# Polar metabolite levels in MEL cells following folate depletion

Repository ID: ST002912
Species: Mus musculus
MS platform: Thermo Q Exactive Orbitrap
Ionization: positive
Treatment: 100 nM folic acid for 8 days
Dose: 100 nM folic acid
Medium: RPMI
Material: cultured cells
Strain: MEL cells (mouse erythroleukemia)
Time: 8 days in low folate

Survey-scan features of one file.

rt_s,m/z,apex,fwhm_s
592,148.060,8.7e8,14
592,130.050,9.4e7,16
592,154.074,3.5e6,14
592,149.058,3.4e6,14
592,125.000,2.8e6,18
592,86.096,9.3e5,16
592,265.111,9.2e5,35
595,148.067,6.7e6,11
595,184.081,6.7e6,16
595,206.055,5.3e6,20
595,353.108,1.1e6,9
595,170.042,1.1e6,14
595,184.092,8.4e5,14
597,222.029,8.1e5,18
599,345.105,8.6e5,11
599,358.126,8.4e5,12
601,280.102,1.6e7,13
601,116.034,3.7e6,11
601,88.039,3.0e6,7
601,262.092,2.2e6,13
601,336.140,8.0e5,14
604,134.045,3.7e7,14
604,357.122,4.4e6,14
604,118.086,4.0e6,25
604,139.055,1.7e6,11
604,74.024,1.1e6,14
608,428.036,1.3e7,13
609,489.114,4.5e6,11
612,339.070,9.2e6,11
615,348.070,1.3e6,22
615,315.058,1.0e6,11
617,608.089,1.7e7,16
617,245.113,8.4e6,14
617,204.087,6.0e6,16
617,615.154,1.7e6,16
617,630.070,1.5e6,16
617,138.055,1.2e6,14
617,625.115,1.0e6,14
620,324.059,1.3e6,14
620,166.071,9.2e5,16
624,260.053,3.2e6,11
624,262.103,1.1e6,14
628,276.119,9.2e5,22
631,231.097,6.9e6,16
631,118.086,4.3e6,44
632,349.054,1.6e6,12
633,146.165,1.5e6,16
633,241.031,1.3e6,14
633,249.045,1.1e6,14
650,223.074,8.8e5,12
651,335.073,2.0e6,10
657,243.026,1.4e6,21
657,260.196,1.0e6,14
657,261.037,9.9e5,11
662,531.970,1.1e6,13
663,570.998,3.7e6,16
663,586.976,1.1e6,14
663,508.020,8.1e5,14
666,508.003,8.5e7,14
666,212.095,1.5e7,25
666,287.063,1.1e7,13
666,529.970,7.1e6,13
666,428.036,4.7e6,17
666,348.070,2.7e6,18
666,545.949,2.4e6,13
666,136.062,2.1e6,21
666,546.999,9.2e5,13
668,186.016,2.8e6,14
673,405.009,6.2e6,14
673,584.088,4.5e6,14
673,422.035,3.5e6,15
677,291.129,2.0e6,12
677,744.082,1.9e6,14
677,191.066,1.4e6,14
679,123.055,2.0e6,26
684,118.086,4.1e6,207
684,261.037,1.6e6,13
684,278.063,1.3e6,12
685,427.095,4.3e6,13
685,431.102,1.8e6,12
686,225.016,1.4e6,12
686,243.026,8.7e5,14
688,375.114,5.2e6,12
689,187.000,1.4e6,16
696,242.642,8.2e6,16
696,203.150,3.4e6,19
705,467.997,4.2e6,13
712,146.165,1.4e6,26
712,407.086,8.6e5,13
714,613.158,2.5e7,14
714,307.083,4.2e6,14
714,616.162,2.4e6,14
714,635.141,1.8e6,14
714,619.166,9.5e5,14
717,277.103,1.1e6,12
721,263.087,7.9e5,14
728,502.002,1.6e7,13
728,484.975,1.4e7,13
728,506.944,1.8e6,14
728,444.031,1.2e6,21
